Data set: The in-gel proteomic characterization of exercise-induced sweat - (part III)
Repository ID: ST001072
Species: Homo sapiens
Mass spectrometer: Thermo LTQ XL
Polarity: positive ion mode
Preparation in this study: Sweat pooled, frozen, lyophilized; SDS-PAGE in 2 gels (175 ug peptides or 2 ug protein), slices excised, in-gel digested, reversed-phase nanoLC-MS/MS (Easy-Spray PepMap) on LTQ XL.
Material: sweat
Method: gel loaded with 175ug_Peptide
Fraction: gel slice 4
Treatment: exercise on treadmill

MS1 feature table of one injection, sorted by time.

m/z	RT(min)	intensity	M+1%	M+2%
879.442	52.74	2.2e3	-	-
428.108	52.76	1.6e3	-	-
1197.611	52.80	3.0e3	-	-
1521.842	52.80	2.6e3	-	-
461.252	52.82	4.8e3	-	-
400.985	52.82	3.1e3	-	-
369.243	52.82	2.7e3	-	-
445.257	52.87	5.0e3	-	-
388.155	52.89	4.7e3	-	-
1087.581	52.89	2.5e3	-	-
441.210	52.90	3.8e3	-	-
403.248	52.90	3.0e3	-	-
682.886	52.93	2.1e3	-	-
454.156	52.97	2.6e3	-	-
413.267	53.01	3.1e3	-	-
1758.748	53.05	4.4e3	-	-
1319.060	53.07	4.9e3	-	-
1758.411	53.11	5.5e3	-	-
1282.800	53.11	4.8e3	-	-
1319.313	53.11	3.9e3	-	-
819.289	53.11	3.4e3	-	-
357.067	53.11	2.5e3	-	-
1709.394	53.12	4.5e3	-	-
1382.087	53.19	4.4e3	-	-
1709.728	53.22	5.0e3	-	-
369.243	53.22	4.8e3	-	-
405.264	53.28	6.6e3	-	-
1595.343	53.28	6.3e3	-	-
528.193	53.28	5.1e3	-	-
685.231	53.28	4.2e3	-	-
387.254	53.28	3.6e3	-	-
454.156	53.28	3.5e3	-	-
1588.349	53.43	6.7e3	-	-
1282.548	53.43	3.7e3	-	-
415.037	53.52	5.7e3	-	-
659.242	53.52	3.9e3	-	-
682.891	53.52	2.6e3	-	-
370.883	53.61	2.7e3	-	-
1521.812	53.64	4.0e3	-	-
479.157	53.66	4.7e3	-	-
457.175	53.73	3.4e3	-	-
1382.339	53.86	3.1e3	-	-
369.195	53.89	3.3e3	-	-
1588.353	53.91	3.8e3	-	-
1116.184	53.93	3.4e3	-	-
367.144	53.95	3.6e3	-	-
357.148	54.04	2.6e3	-	-
429.089	54.09	4.3e3	-	-
351.233	54.09	3.0e3	-	-
445.257	54.13	2.6e3	-	-
427.231	54.22	3.4e3	-	-
379.171	54.25	5.4e3	-	-
351.177	54.25	3.4e3	-	-
357.067	54.25	3.1e3	-	-
528.193	54.27	2.4e3	-	-
1644.436	54.29	3.0e3	-	-
400.985	54.31	4.3e3	-	-
357.147	54.31	3.6e3	-	-
367.993	54.34	3.0e3	-	-
512.197	54.36	2.1e3	-	-
1593.816	54.40	2.6e3	-	-
1196.608	54.44	4.0e3	-	-
429.089	54.44	3.8e3	-	-
425.230	54.44	3.2e3	-	-
353.248	54.64	3.6e3	-	-
413.267	54.72	5.6e3	-	-
447.272	54.72	2.7e3	-	-
400.985	54.72	2.5e3	-	-
1521.075	54.76	5.4e3	-	-
469.111	54.81	2.9e3	-	-
429.089	54.90	3.5e3	-	-
371.259	54.94	2.4e3	-	-
361.199	55.01	3.9e3	-	-
353.248	55.01	2.5e3	-	-
512.198	55.12	3.3e3	-	-
400.985	55.14	3.2e3	-	-
407.205	55.16	4.0e3	-	-
364.075	55.16	2.7e3	-	-
369.243	55.16	2.6e3	-	-
371.259	55.16	2.5e3	-	-
369.225	55.18	3.1e3	-	-
361.199	55.19	3.0e3	-	-
447.272	55.23	4.0e3	-	-
353.249	55.25	2.3e3	-	-
367.993	55.37	3.0e3	-	-
367.210	55.39	4.0e3	-	-
351.215	55.43	5.5e3	-	-
365.194	55.55	2.8e3	-	-
1819.751	55.55	2.7e3	-	-
1812.090	55.57	5.4e3	-	-
367.144	55.57	4.2e3	-	-
1196.608	55.57	3.5e3	-	-
1812.757	55.59	6.1e3	-	-
819.290	55.59	5.6e3	-	-
1375.807	55.59	4.7e3	-	-
353.249	55.59	3.6e3	-	-
1359.070	55.61	6.8e3	204	-
1370.557	55.61	3.7e3	-	-
357.068	55.61	2.9e3	-	-
1389.039	55.61	2.8e3	-	-
